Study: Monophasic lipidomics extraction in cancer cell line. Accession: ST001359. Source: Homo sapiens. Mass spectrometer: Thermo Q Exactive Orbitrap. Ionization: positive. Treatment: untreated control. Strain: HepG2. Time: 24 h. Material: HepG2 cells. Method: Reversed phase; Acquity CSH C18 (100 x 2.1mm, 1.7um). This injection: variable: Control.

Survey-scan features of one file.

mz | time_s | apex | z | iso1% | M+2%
601.5186 | 835 | 7.2e5 | 1 | 54 | -
854.7184 | 835 | 6.4e5 | - | - | -
961.8038 | 835 | 4.2e5 | - | - | -
968.8042 | 835 | 2.7e5 | - | - | -
377.1665 | 835 | 2.3e5 | - | - | -
974.8152 | 836 | 3.3e6 | - | - | -
876.7838 | 836 | 2.5e6 | - | - | -
972.6714 | 836 | 1.0e6 | 1 | 35 | -
869.6872 | 836 | 8.3e5 | - | - | -
438.3788 | 836 | 2.5e5 | - | - | -
355.2881 | 836 | 2.1e5 | - | - | -
893.6988 | 837 | 2.7e6 | 1 | 61 | -
852.7983 | 837 | 1.2e6 | 1 | 55 | 19
367.3355 | 837 | 7.1e5 | 1 | 33 | -
1091.6271 | 837 | 4.6e5 | 1 | 80 | -
526.4317 | 837 | 2.2e5 | - | - | -
997.6850 | 837 | 1.4e6 | 1 | 53 | -
1077.9312 | 837 | 5.6e5 | - | - | -
889.7239 | 837 | 2.9e5 | - | - | -
873.1060 | 837 | 2.2e5 | - | - | -
855.7447 | 838 | 4.9e5 | 1 | 69 | -
1117.6428 | 838 | 4.0e5 | 1 | 65 | -
915.7435 | 838 | 3.5e5 | 1 | 57 | -
806.7951 | 839 | 9.4e5 | 1 | 71 | -
959.8676 | 839 | 6.2e5 | - | - | -
893.9022 | 839 | 5.4e5 | 1 | 59 | -
907.9124 | 839 | 3.4e5 | - | - | -
966.8466 | 839 | 2.5e6 | 1 | 59 | -
901.7263 | 839 | 2.0e6 | 1 | 62 | -
832.8127 | 839 | 1.7e6 | 1 | 58 | -
980.8648 | 839 | 1.2e6 | 1 | 62 | -
1078.9320 | 839 | 5.0e5 | 1 | 35 | -
917.6979 | 839 | 3.9e5 | - | - | -
482.4053 | 839 | 2.3e5 | - | - | -
953.7558 | 841 | 3.7e6 | 1 | 66 | -
1018.8795 | 841 | 2.9e6 | 1 | 74 | -
1006.8778 | 841 | 2.5e6 | 1 | 69 | -
943.7145 | 841 | 1.5e6 | 1 | 71 | 34
1032.8937 | 841 | 1.1e6 | 1 | 69 | -
969.7275 | 841 | 9.7e5 | 1 | 49 | 23
1051.9117 | 841 | 9.6e5 | 1 | 73 | 28
964.8282 | 841 | 9.4e5 | 1 | 54 | -
919.9130 | 841 | 8.9e5 | 1 | 60 | 27
1047.7025 | 841 | 6.4e5 | 1 | 73 | -
933.9331 | 841 | 4.4e5 | 1 | 69 | -
978.8437 | 841 | 4.4e5 | 1 | 82 | -
1025.8962 | 841 | 4.2e5 | 1 | 66 | -
990.8489 | 841 | 3.8e5 | - | - | -
1073.7164 | 841 | 2.5e5 | - | - | -
975.8187 | 842 | 2.7e6 | - | - | -
1002.8401 | 842 | 3.3e5 | - | - | -
933.6501 | 842 | 2.8e5 | 1 | 50 | -
509.4556 | 842 | 2.2e5 | - | - | -
424.3628 | 842 | 2.2e5 | - | - | -
550.6286 | 842 | 2.1e5 | - | - | -
537.4876 | 842 | 2.0e5 | - | - | -
813.6947 | 843 | 3.1e6 | 1 | 61 | 18
855.6837 | 843 | 1.6e6 | 1 | 60 | 24
894.8055 | 843 | 1.3e6 | 1 | 63 | -
563.5034 | 843 | 7.5e5 | 1 | 41 | -
535.4721 | 843 | 6.3e5 | 1 | 35 | -
829.6700 | 843 | 6.2e5 | 1 | 69 | 22
851.7885 | 843 | 5.2e5 | - | - | -
561.4875 | 843 | 5.1e5 | 1 | 40 | -
589.5191 | 843 | 4.1e5 | 1 | 46 | -
732.5520 | 843 | 2.7e5 | - | - | -
792.7068 | 843 | 2.2e5 | - | - | -
865.7251 | 843 | 5.6e6 | 1 | 59 | 21
962.8162 | 843 | 1.6e6 | 1 | 80 | -
881.6981 | 843 | 1.2e6 | 1 | 56 | 24
920.8240 | 843 | 1.1e6 | 1 | 74 | -
959.6656 | 843 | 7.1e5 | 1 | 60 | -
664.6022 | 843 | 5.0e5 | 1 | 46 | 22
986.6901 | 843 | 4.4e5 | - | - | -
381.3513 | 843 | 2.6e5 | - | - | -
955.8466 | 845 | 3.4e6 | - | - | -
960.7972 | 845 | 2.9e5 | 1 | 90 | -
898.6922 | 846 | 7.1e5 | 1 | 69 | -
985.6825 | 846 | 6.1e5 | - | - | -
263.2690 | 846 | 5.5e5 | - | - | -
906.7497 | 846 | 4.7e5 | 1 | 35 | -
764.5747 | 846 | 4.1e5 | 1 | 53 | -
520.5087 | 846 | 3.8e5 | - | - | -
249.2533 | 846 | 3.3e5 | - | - | -
899.8624 | 846 | 2.9e5 | - | - | -
1026.8479 | 846 | 2.7e5 | 1 | 89 | 38
868.7352 | 846 | 2.6e5 | - | - | -
369.3514 | 847 | 3.8e6 | 1 | 32 | 4
936.8003 | 847 | 3.7e6 | 1 | 68 | -
1000.8330 | 847 | 9.8e5 | 1 | 80 | -
907.7135 | 847 | 5.3e5 | 1 | 61 | -
269.0992 | 847 | 4.3e5 | 1 | 29 | -
730.5832 | 847 | 3.5e5 | - | - | -
338.3414 | 847 | 2.8e5 | - | - | -
690.6185 | 848 | 2.6e6 | 1 | 55 | 12
891.7403 | 848 | 2.6e6 | 1 | 61 | 19
716.6337 | 848 | 1.1e6 | 1 | 53 | -
1023.6976 | 848 | 7.0e5 | 1 | 62 | 30
380.2793 | 848 | 5.7e5 | 1 | 21 | -
365.3203 | 848 | 4.9e5 | 1 | 32 | -
1011.7014 | 848 | 3.3e5 | 1 | 66 | -
941.7581 | 848 | 2.5e5 | - | - | -
801.6933 | 848 | 2.4e5 | 1 | 55 | -
982.8789 | 849 | 3.4e6 | 1 | 76 | 26
1008.8946 | 849 | 3.2e6 | 1 | 63 | 23
1020.8949 | 849 | 2.4e6 | 1 | 73 | 27
955.7720 | 849 | 1.9e6 | 1 | 72 | 25
366.2636 | 849 | 1.8e6 | 1 | 22 | -
478.3889 | 849 | 1.5e6 | 1 | 32 | -
919.7143 | 849 | 1.4e6 | 1 | 59 | -
945.7305 | 849 | 1.3e6 | 1 | 67 | -
966.8462 | 849 | 1.0e6 | 1 | 82 | -
1034.9088 | 849 | 8.5e5 | 1 | 77 | -
954.8462 | 849 | 7.8e5 | - | - | -
1049.7142 | 849 | 6.5e5 | 1 | 65 | -
941.8367 | 849 | 6.4e5 | - | - | -
492.4046 | 849 | 5.3e5 | - | - | -
301.1406 | 849 | 4.0e5 | - | - | -
971.7460 | 849 | 3.8e5 | 1 | 70 | -
1075.7312 | 849 | 2.3e5 | - | - | -
884.8427 | 850 | 7.0e5 | 1 | 60 | -
917.7574 | 850 | 4.4e5 | - | - | -
1046.9100 | 850 | 3.9e5 | - | - | -
981.7838 | 850 | 3.4e5 | - | - | -
999.6992 | 851 | 8.0e5 | - | - | -
858.8275 | 851 | 7.0e5 | - | - | -
832.8134 | 851 | 3.7e5 | - | - | -
910.8546 | 851 | 3.1e5 | - | - | -
1065.9291 | 851 | 2.9e5 | 1 | 58 | -
866.8133 | 853 | 1.8e6 | 1 | 53 | -
843.6836 | 853 | 1.6e6 | 1 | 51 | -
856.7348 | 853 | 9.7e5 | - | - | -
806.7317 | 853 | 9.1e5 | - | - | -
849.3927 | 853 | 7.2e5 | - | - | -
831.7462 | 854 | 3.9e6 | 1 | 64 | 43
848.1231 | 854 | 3.3e6 | 1 | 58 | 23
875.9022 | 854 | 2.1e6 | - | - | -
822.1440 | 854 | 1.3e6 | 1 | 70 | -
742.6489 | 854 | 1.1e6 | 1 | 72 | -
890.8151 | 854 | 4.8e6 | - | - | -
876.7012 | 854 | 2.3e6 | - | - | -
850.4356 | 854 | 2.0e6 | - | - | -
874.1129 | 854 | 1.5e6 | - | - | -
823.3881 | 854 | 1.4e6 | 1 | 61 | -
944.8092 | 854 | 1.1e6 | - | - | -
875.8770 | 855 | 5.9e6 | - | - | -
876.8623 | 855 | 1.1e6 | - | - | -
850.4051 | 856 | 9.8e5 | - | - | -
869.6984 | 856 | 4.5e6 | 1 | 44 | 22
551.5036 | 858 | 3.3e6 | 1 | 35 | -
857.7580 | 858 | 3.0e6 | 1 | 64 | 29
876.8803 | 858 | 1.9e6 | - | - | -
875.4495 | 858 | 1.6e6 | 1 | 75 | -
601.5191 | 858 | 3.6e6 | 1 | 47 | -
874.1024 | 858 | 1.9e6 | - | - | -
605.5413 | 858 | 5.9e5 | - | - | -
895.7143 | 859 | 4.7e6 | 1 | 69 | 23
956.8591 | 859 | 1.5e6 | 1 | 95 | -
386.3776 | 859 | 1.4e6 | - | - | -
883.7743 | 859 | 1.2e6 | 1 | 70 | -
1002.8437 | 859 | 1.1e6 | - | - | -
970.8171 | 859 | 8.7e5 | 1 | 85 | -
663.4525 | 859 | 4.2e5 | 1 | 49 | -
287.2731 | 859 | 2.3e5 | - | - | -
612.5559 | 859 | 2.2e5 | - | - | -
938.8142 | 860 | 5.9e6 | 1 | 67 | -
992.9235 | 860 | 3.1e6 | - | - | -
964.8289 | 860 | 2.9e6 | 1 | 81 | -
991.9227 | 860 | 2.9e6 | - | - | -
921.7263 | 860 | 2.9e6 | 1 | 61 | -
942.8395 | 860 | 2.1e6 | 1 | 65 | -
692.6323 | 860 | 1.6e6 | - | - | -
1079.9415 | 860 | 7.9e5 | - | - | -
391.2840 | 861 | 2.8e6 | 1 | 28 | -
847.7617 | 861 | 6.8e5 | - | - | -
281.1643 | 861 | 2.3e5 | - | - | -
666.6186 | 863 | 4.8e6 | 1 | 49 | -
880.8306 | 863 | 1.7e6 | 1 | 54 | 18
367.3357 | 863 | 7.9e5 | - | - | -
999.7037 | 863 | 6.9e5 | - | - | -
1053.9273 | 863 | 6.8e5 | 1 | 75 | -
834.8310 | 863 | 4.4e5 | - | - | -
872.8459 | 863 | 3.1e5 | - | - | -
565.5158 | 863 | 3.0e5 | - | - | -
955.7686 | 863 | 1.2e6 | 1 | 83 | -
1020.8969 | 863 | 1.2e6 | 1 | 85 | -
994.8761 | 863 | 1.1e6 | 1 | 66 | -
860.8430 | 863 | 1.1e6 | 1 | 61 | -
1003.8535 | 863 | 1.0e6 | - | - | -
990.8436 | 863 | 7.9e5 | 1 | 67 | -
1008.8900 | 863 | 6.9e5 | 1 | 54 | -
1034.9111 | 863 | 4.6e5 | 1 | 76 | -
649.5899 | 863 | 4.5e5 | - | - | -
844.7358 | 863 | 3.4e5 | - | - | -
1121.9956 | 863 | 3.2e5 | - | - | -
354.2847 | 864 | 1.1e6 | - | - | -
929.7561 | 864 | 7.4e5 | - | - | -
563.5034 | 865 | 3.5e6 | 1 | 35 | -
589.5187 | 865 | 2.4e6 | 1 | 47 | -
845.7605 | 865 | 7.8e5 | - | - | -
871.7752 | 865 | 7.4e5 | - | - | -
537.4877 | 865 | 7.0e5 | 1 | 40 | -
591.5333 | 865 | 5.4e5 | - | - | -
889.9202 | 865 | 5.1e5 | - | - | -
862.1034 | 865 | 3.5e5 | 1 | 84 | -
383.3308 | 865 | 2.8e5 | - | - | -
617.5502 | 865 | 2.4e5 | - | - | -
841.7258 | 866 | 4.8e6 | 1 | 60 | 19
909.7308 | 866 | 1.4e6 | 1 | 72 | 31
987.7021 | 866 | 1.1e6 | 1 | 58 | -
889.7309 | 866 | 9.6e5 | - | - | -
857.6982 | 866 | 9.4e5 | 1 | 60 | 14
961.6807 | 866 | 4.5e5 | - | - | -
883.7143 | 866 | 2.9e6 | 1 | 66 | 22
1013.7109 | 866 | 6.6e5 | 1 | 89 | -
863.4515 | 866 | 6.3e5 | 1 | 58 | -
520.5091 | 866 | 3.5e5 | - | - | -
957.7869 | 867 | 2.3e6 | - | - | -
862.1412 | 867 | 4.6e5 | - | - | -
973.7603 | 867 | 4.6e5 | 1 | 79 | -
751.5607 | 867 | 3.1e5 | - | - | -
1107.6595 | 867 | 2.8e5 | - | - | -
1022.9097 | 868 | 3.5e6 | 1 | 69 | 28
1036.9273 | 868 | 1.1e6 | 1 | 69 | 29
931.7710 | 868 | 5.7e6 | 1 | 68 | 22
1010.9087 | 868 | 3.1e6 | 1 | 72 | 28
922.7345 | 868 | 1.2e6 | - | - | -
947.7466 | 868 | 1.2e6 | 1 | 62 | -
383.3671 | 868 | 1.1e6 | 1 | 34 | -
1025.7180 | 868 | 7.4e5 | 1 | 76 | -
982.8733 | 868 | 7.3e5 | 1 | 56 | -
968.8619 | 868 | 7.3e5 | 1 | 77 | -
927.9157 | 868 | 6.7e5 | - | - | -
1051.7282 | 868 | 5.1e5 | 1 | 81 | -
478.3891 | 869 | 1.7e6 | 1 | 29 | -
263.2691 | 869 | 4.5e5 | - | - | -
368.3390 | 869 | 2.4e5 | - | - | -
366.2636 | 870 | 1.8e6 | 1 | 27 | -
919.7713 | 870 | 1.8e6 | 1 | 69 | 28
886.8593 | 870 | 1.5e6 | 1 | 64 | -
973.9596 | 870 | 7.5e5 | 1 | 53 | -
380.2792 | 870 | 5.5e5 | 1 | 20 | -
1062.9435 | 870 | 5.0e5 | - | - | -
718.6503 | 870 | 4.4e5 | - | - | -
301.1408 | 870 | 3.5e5 | - | - | -
249.2534 | 870 | 3.1e5 | - | - | -
338.3415 | 870 | 3.1e5 | - | - | -
936.7473 | 870 | 2.2e5 | - | - | -
912.8734 | 871 | 2.2e6 | 1 | 65 | -
280.1622 | 871 | 1.8e6 | - | - | -
1048.9239 | 871 | 1.4e6 | 1 | 85 | 38
958.7934 | 871 | 1.4e6 | 1 | 33 | -
984.8095 | 871 | 1.1e6 | - | - | -
999.9776 | 871 | 9.0e5 | 1 | 67 | -
829.7283 | 871 | 4.4e5 | - | - | -
1013.9895 | 871 | 3.9e5 | - | - | -
719.6510 | 871 | 3.7e5 | - | - | -
1010.8214 | 871 | 3.1e5 | - | - | -
265.1432 | 871 | 3.1e5 | - | - | -
700.6250 | 871 | 2.3e5 | - | - | -
381.3513 | 872 | 1.4e6 | - | - | -
1027.7279 | 872 | 1.1e6 | - | - | -
1001.7140 | 872 | 8.6e5 | - | - | -
860.8446 | 872 | 5.3e5 | - | - | -
1030.8797 | 872 | 5.1e5 | - | - | -
269.0991 | 872 | 4.8e5 | - | - | -
744.6655 | 873 | 2.9e6 | 1 | 48 | -
923.7455 | 873 | 2.7e6 | 1 | 77 | -
967.8491 | 873 | 1.0e6 | - | - | -
603.4591 | 874 | 1.3e6 | 1 | 61 | -
847.7571 | 875 | 1.2e6 | - | - | -
859.7757 | 875 | 5.0e6 | 1 | 78 | 37
897.7297 | 875 | 3.4e6 | 1 | 79 | 34
877.9684 | 875 | 2.1e6 | - | - | -
884.7670 | 875 | 1.0e6 | - | - | -
877.9443 | 876 | 3.4e6 | - | - | -
885.7862 | 876 | 2.0e6 | 1 | 76 | 70
973.8413 | 876 | 1.7e6 | - | - | -
549.4877 | 876 | 1.7e6 | - | - | -
835.7609 | 876 | 1.1e6 | - | - | -
895.8480 | 876 | 7.6e5 | - | - | -
871.7144 | 877 | 1.4e6 | - | - | -
833.7608 | 877 | 8.3e5 | - | - | -
855.7423 | 878 | 4.7e6 | 1 | 55 | 21
963.9025 | 879 | 2.2e6 | - | - | -
966.8489 | 879 | 2.0e6 | 1 | 85 | -
770.6810 | 879 | 1.7e6 | 1 | 49 | -
575.5036 | 879 | 1.2e6 | - | - | -
924.7465 | 880 | 1.6e6 | 1 | 47 | -
912.8062 | 880 | 3.9e5 | - | - | -
630.5533 | 880 | 3.5e5 | - | - | -
1012.9245 | 881 | 3.0e6 | 1 | 68 | 26
914.8870 | 881 | 1.4e6 | 1 | 76 | -
992.8611 | 881 | 8.3e5 | - | - | -
1030.8800 | 881 | 6.5e5 | 1 | 68 | -
1002.9955 | 881 | 5.7e5 | - | - | -
629.5494 | 881 | 5.2e5 | - | - | -
985.8959 | 881 | 5.0e5 | - | - | -
750.5576 | 881 | 4.8e5 | - | - | -
1028.7318 | 881 | 4.2e5 | - | - | -
526.4317 | 881 | 2.2e5 | - | - | -
949.8907 | 882 | 5.0e6 | 1 | 34 | -
908.8627 | 882 | 3.2e6 | 1 | 60 | -
478.3890 | 882 | 1.5e6 | 1 | 39 | -
366.2636 | 882 | 1.3e6 | - | - | -
565.5193 | 882 | 1.1e6 | 1 | 45 | -
865.7180 | 882 | 6.9e5 | - | - | -
865.7356 | 882 | 5.5e5 | - | - | -
971.8811 | 882 | 5.2e5 | - | - | -
380.2789 | 882 | 3.4e5 | - | - | -
1121.9983 | 882 | 3.1e5 | - | - | -
1024.9241 | 883 | 2.0e6 | 1 | 81 | -
863.7891 | 883 | 1.4e6 | - | - | -
843.7418 | 883 | 1.3e6 | 1 | 43 | 20
888.8730 | 883 | 1.1e6 | 1 | 90 | -
885.7308 | 883 | 1.1e6 | 1 | 70 | -
1038.9420 | 883 | 9.4e5 | 1 | 65 | -
949.7593 | 883 | 8.9e5 | 1 | 83 | -
592.5377 | 883 | 8.5e5 | 1 | 9 | -
975.9761 | 883 | 7.0e5 | - | - | -
900.8723 | 883 | 4.1e5 | 1 | 72 | -
1015.7329 | 883 | 4.1e5 | - | - | -
1010.9032 | 883 | 3.8e5 | - | - | -
863.8588 | 883 | 2.4e5 | - | - | -
959.8021 | 884 | 2.3e6 | - | - | -
937.7606 | 884 | 7.6e5 | 1 | 59 | -
837.7747 | 884 | 3.0e5 | - | - | -
911.7459 | 885 | 1.7e6 | 1 | 70 | 25
869.8296 | 885 | 1.6e6 | 1 | 63 | -
834.7918 | 885 | 8.7e5 | 1 | 58 | -
617.5503 | 885 | 8.0e5 | 1 | 40 | -
820.7406 | 885 | 5.5e5 | 1 | 67 | -
808.7742 | 885 | 5.0e5 | 1 | 72 | -
822.7123 | 885 | 4.8e5 | 1 | 66 | -
663.4539 | 885 | 4.2e5 | - | - | -
860.8068 | 885 | 2.7e5 | - | - | -
700.6282 | 885 | 2.6e5 | - | - | -
651.6076 | 886 | 2.2e6 | 1 | 52 | 15
591.5348 | 886 | 1.7e6 | - | - | -
257.2262 | 886 | 1.4e6 | 1 | 17 | -
287.2731 | 886 | 1.3e6 | 1 | 31 | -
243.2106 | 886 | 1.1e6 | 1 | 19 | -
864.7147 | 886 | 1.0e6 | - | - | -
259.2418 | 886 | 1.0e6 | 1 | 16 | -
273.2575 | 886 | 7.5e5 | - | - | -
301.2889 | 886 | 7.5e5 | - | - | -
737.6953 | 886 | 7.5e5 | 1 | 55 | -
873.7907 | 886 | 5.7e5 | - | - | -
367.3363 | 886 | 5.0e5 | - | - | -
338.3413 | 886 | 4.4e5 | - | - | -
865.8753 | 886 | 4.2e5 | - | - | -
247.2417 | 886 | 3.8e5 | - | - | -
299.2730 | 886 | 3.7e5 | - | - | -
281.1649 | 886 | 2.9e5 | - | - | -
261.2573 | 886 | 2.7e5 | - | - | -
314.2920 | 886 | 2.2e5 | - | - | -
673.5891 | 887 | 2.7e6 | 1 | 57 | 14
313.2891 | 887 | 5.7e5 | - | - | -
429.4090 | 887 | 4.9e5 | 1 | 40 | -
563.5030 | 887 | 3.9e5 | - | - | -
680.4795 | 887 | 3.1e5 | - | - | -
738.7343 | 887 | 2.6e5 | 1 | 56 | -
381.3508 | 887 | 2.6e5 | - | - | -
794.7231 | 887 | 2.5e5 | - | - | -
372.3705 | 887 | 2.3e5 | - | - | -
245.2262 | 887 | 2.2e5 | - | - | -
694.6497 | 887 | 3.5e6 | 1 | 57 | 17
642.6185 | 887 | 1.9e6 | 1 | 40 | -
993.9351 | 887 | 6.8e5 | 1 | 64 | -
689.5634 | 887 | 2.4e5 | - | - | -
1045.9683 | 887 | 2.3e5 | - | - | -
664.4572 | 887 | 2.1e5 | - | - | -
391.2839 | 888 | 5.1e6 | 1 | 27 | 4
1032.8950 | 888 | 3.1e6 | 1 | 75 | 33
960.8119 | 888 | 1.3e6 | - | - | -
985.8182 | 888 | 1.1e6 | 1 | 54 | 23
1050.9398 | 888 | 6.4e5 | 1 | 77 | 29
699.6054 | 888 | 3.9e5 | - | - | -
1037.8478 | 888 | 2.3e5 | 1 | 98 | -
998.9104 | 889 | 4.2e6 | 1 | 74 | -
1012.9255 | 889 | 2.3e6 | 1 | 63 | -
947.8049 | 889 | 1.2e6 | 1 | 62 | 19
949.7640 | 889 | 7.1e5 | - | - | -
1011.8334 | 889 | 7.1e5 | 1 | 85 | -
1076.9587 | 889 | 5.2e5 | 1 | 69 | -
923.7461 | 889 | 4.5e5 | 1 | 76 | -
1039.9437 | 889 | 3.8e5 | - | - | -
1064.9591 | 889 | 2.1e5 | 1 | 95 | -
720.6651 | 890 | 1.7e6 | 1 | 51 | -
857.7566 | 890 | 8.7e5 | 1 | 61 | -
269.0993 | 890 | 5.7e5 | 1 | 18 | -
1001.9920 | 890 | 3.6e5 | 1 | 80 | -
1016.0082 | 890 | 2.6e5 | - | - | -
973.8235 | 890 | 2.2e5 | - | - | -
366.2639 | 891 | 2.5e6 | 1 | 21 | -
968.8626 | 891 | 2.5e6 | 1 | 74 | 44
478.3891 | 891 | 1.9e6 | 1 | 30 | -
914.8895 | 891 | 1.0e6 | 1 | 62 | -
492.4046 | 891 | 6.9e5 | 1 | 31 | -
301.1409 | 891 | 6.3e5 | - | - | -
